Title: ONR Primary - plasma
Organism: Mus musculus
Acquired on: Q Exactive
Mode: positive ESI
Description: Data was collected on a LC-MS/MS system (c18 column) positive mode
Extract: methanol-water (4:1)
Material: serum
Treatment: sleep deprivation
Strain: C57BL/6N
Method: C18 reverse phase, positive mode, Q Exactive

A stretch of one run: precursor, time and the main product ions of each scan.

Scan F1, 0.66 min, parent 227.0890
mz,intensity
56.9651,36
70.9580,150
72.9372,138
83.0858,37
84.9597,117
90.9476,42
104.9630,35
113.9636,66
126.9839,38
181.1338,32
185.9267,30
187.0276,255
202.9994,69
205.0390,59
227.0889,999

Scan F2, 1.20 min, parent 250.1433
mz,intensity
50.9485,35
73.0055,37
75.9890,38
84.9598,98
103.0804,40
103.8988,47
137.0459,38
182.9939,41
208.9445,71
226.9224,173
226.9538,61
232.9282,97
250.1424,999

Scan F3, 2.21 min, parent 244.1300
mz,intensity
102.0548,71
102.0914,247
123.9542,49
244.1333,999

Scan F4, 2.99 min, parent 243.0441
mz,intensity
87.0555,32
105.0336,142
138.1275,32
160.9910,32
179.0010,481
184.1331,57
197.0120,999
202.0163,113
215.0230,278
220.0285,207
220.9925,73
226.1440,30

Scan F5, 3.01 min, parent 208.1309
mz,intensity
84.9598,999
102.9703,119
125.9862,244
143.9968,245
167.0125,85
208.1310,78

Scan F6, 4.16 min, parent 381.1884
mz,intensity
86.0249,21
129.0515,19
177.8553,22
178.9605,22
224.2361,22
330.2075,40
362.2319,218
363.2388,43
381.1872,999

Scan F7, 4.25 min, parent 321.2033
mz,intensity
84.9595,34
239.0965,36
257.0783,46
257.1058,999
258.1090,47
275.1152,241
280.1207,244
303.1934,39
304.2263,41
321.2000,999

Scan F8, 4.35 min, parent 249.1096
mz,intensity
67.0548,48
71.0489,30
75.9499,31
81.0703,47
84.9598,390
95.0490,36
95.0856,41
104.0382,33
107.0851,38
109.0648,33
119.0852,36
125.9859,189
143.9971,125
167.0134,65
178.9118,36
185.0468,34
207.1353,955
208.1389,157
208.9438,40
226.9547,40
228.0994,37
249.1095,999

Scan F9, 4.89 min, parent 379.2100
mz,intensity
57.0704,53
75.9996,50
166.1568,51
242.1283,53
277.7507,51
291.9836,53
297.0980,113
303.0233,53
315.1076,92
379.2093,999

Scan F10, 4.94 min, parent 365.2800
mz,intensity
61.9566,485
82.8804,508
268.9518,573
301.1323,716
308.7931,537
319.1424,722
365.2769,999

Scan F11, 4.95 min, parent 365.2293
mz,intensity
105.0594,68
112.8748,58
115.8366,61
128.8362,55
162.1938,61
192.0332,63
206.9284,139
219.9363,61
315.2885,81
325.1672,150
365.2298,999

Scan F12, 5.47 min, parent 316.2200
mz,intensity
75.0384,46
95.0856,73
104.0637,55
105.0702,77
105.9745,65
117.8571,55
246.1474,73
254.2473,128
275.1606,115
316.2247,999

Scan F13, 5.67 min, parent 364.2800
mz,intensity
314.2470,177
346.2739,999
347.2789,73
364.2845,163

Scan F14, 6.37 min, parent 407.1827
mz,intensity
73.8848,10
95.0856,18
117.9357,10
129.0524,24
265.2098,10
323.1276,13
325.1454,226
343.1568,269
344.1609,14
350.1165,11
357.1750,10
366.1726,111
367.1767,13
384.1615,24
407.1829,999

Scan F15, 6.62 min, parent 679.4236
mz,intensity
89.0598,33
341.1786,999
342.1824,67
359.1893,695
360.1924,53
377.1999,57
382.2052,225
400.2156,86

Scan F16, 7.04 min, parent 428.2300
mz,intensity
131.0016,43
149.0121,31
267.1623,140
285.1731,999
286.1764,70
303.1835,563
304.1871,38
308.1891,201
326.2005,93
341.1995,221
349.2161,39
359.2111,36
382.2256,49
387.2050,335

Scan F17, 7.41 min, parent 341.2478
mz,intensity
67.0545,230
69.0702,208
79.0543,169
81.0699,417
83.0856,216
91.0541,254
93.0365,199
93.0699,267
95.0856,435
97.1012,177
107.0854,170
109.1011,197
117.0697,243
119.0854,244
131.0852,336
133.1008,350
143.0856,255
145.1012,269
147.1167,190
159.1170,304
161.1324,170
171.1161,291
173.1324,171
185.1324,175
199.1480,177
267.2108,207
309.2193,314
341.2447,999

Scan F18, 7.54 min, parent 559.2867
mz,intensity
59.0496,95
89.0595,78
410.4214,55
559.2867,999

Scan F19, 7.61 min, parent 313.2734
mz,intensity
55.0546,110
57.0340,138
57.0703,743
67.0547,249
69.0701,345
71.0858,678
81.0700,554
83.0856,459
84.9598,272
85.1014,262
87.0798,57
93.0703,68
95.0854,751
97.1010,332
109.1013,460
110.1042,71
111.1166,110
113.0599,545
123.1168,140
137.1320,79
183.1751,118
192.9108,113
248.8993,497
257.2664,262
266.9116,119
271.9177,79
313.2756,999

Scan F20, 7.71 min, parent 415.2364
mz,intensity
119.0859,73
263.0468,33
295.1942,35
313.2043,151
331.2152,55
336.2202,31
375.1724,41
376.3186,999
377.3218,457
378.3255,107

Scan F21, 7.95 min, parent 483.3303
mz,intensity
81.0701,37
83.8781,21
197.8814,25
269.9955,28
321.2091,128
339.2195,172
340.2227,43
355.0725,32
362.2372,103
395.2467,49
483.3285,999

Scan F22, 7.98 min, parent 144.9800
mz,intensity
62.9294,218
103.9555,210
121.9660,999
144.9820,140

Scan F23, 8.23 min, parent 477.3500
mz,intensity
197.1146,999
303.2292,108
433.3640,43
477.3541,436

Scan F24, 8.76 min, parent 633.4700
mz,intensity
57.0340,45
59.0496,309
81.0703,36
94.9254,36
177.1116,45
285.3538,44
337.2344,50
337.9562,48
348.2120,49
353.2300,999
369.1663,46
633.4780,463

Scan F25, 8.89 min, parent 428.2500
mz,intensity
84.0525,48
95.0857,75
97.8943,44
103.9555,112
121.9661,999
144.9820,858
162.9691,174
219.0452,63
238.0181,51
276.2416,47

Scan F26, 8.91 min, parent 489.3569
mz,intensity
67.0546,664
69.0702,214
79.0544,298
81.0700,980
83.0856,253
91.0541,276
93.0699,573
95.0855,942
105.0696,327
107.0491,237
107.0855,402
109.1013,463
119.0856,401
121.1011,615
123.1168,196
131.0855,271
133.1008,365
135.1167,624
145.1012,474
147.1164,283
157.1014,203
159.1167,207
163.1119,482
211.1324,436
227.1273,326
453.3336,285
471.3467,689
489.3543,999

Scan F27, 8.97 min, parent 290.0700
mz,intensity
121.9660,447
125.9974,153
139.9220,49
144.9818,147
150.9926,74
151.1229,86
163.0176,66
166.9698,70
182.9625,44
211.0975,32
213.7523,34
265.0426,202
267.0585,999

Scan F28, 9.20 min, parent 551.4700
mz,intensity
57.0704,712
59.0495,664
67.0546,443
69.0702,701
71.0857,896
81.0697,461
83.0854,489
83.0941,410
89.0595,894
90.8692,394
95.0855,999
97.1011,540
119.0860,503
121.1008,549
123.1172,508
133.0860,694
275.7510,424
281.0146,458
282.2788,927
345.2084,449
408.2698,420
497.4370,513

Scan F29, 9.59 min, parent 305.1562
mz,intensity
61.8938,48
91.0545,129
108.9070,65
115.0829,61
305.1555,999

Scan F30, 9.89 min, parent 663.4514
mz,intensity
57.0704,127
59.0495,759
83.0494,61
115.9642,121
117.0909,75
121.8557,57
175.1340,79
327.0775,198
383.1398,446
439.2029,680
495.2640,999
496.2695,108
551.3275,443
607.3889,114

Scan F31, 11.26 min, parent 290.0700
mz,intensity
55.8989,50
121.9663,72
125.9971,98
139.9231,73
140.1003,57
151.1221,72
244.9030,71
265.0428,251
267.0584,999

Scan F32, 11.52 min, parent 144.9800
mz,intensity
62.9295,200
103.9556,172
121.9661,999
144.9822,166

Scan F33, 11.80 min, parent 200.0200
mz,intensity
76.9331,30
90.9766,61
91.0542,89
92.0575,82
117.9594,230
135.9701,52
155.9746,45
158.9858,42
177.0083,999
177.9562,41
178.0015,51
191.0236,30

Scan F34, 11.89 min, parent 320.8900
mz,intensity
84.9598,999
102.9701,92
125.9860,57
141.9585,51
194.8936,101
198.8389,30
199.8914,51
200.8514,55
212.9049,435
216.8494,114
230.9160,200
234.8594,122
235.9200,91
238.8821,53
246.8563,69
256.8432,281
256.8945,492
274.8536,586
274.9032,325
279.8599,115
279.9101,214
297.8671,142
297.9206,93
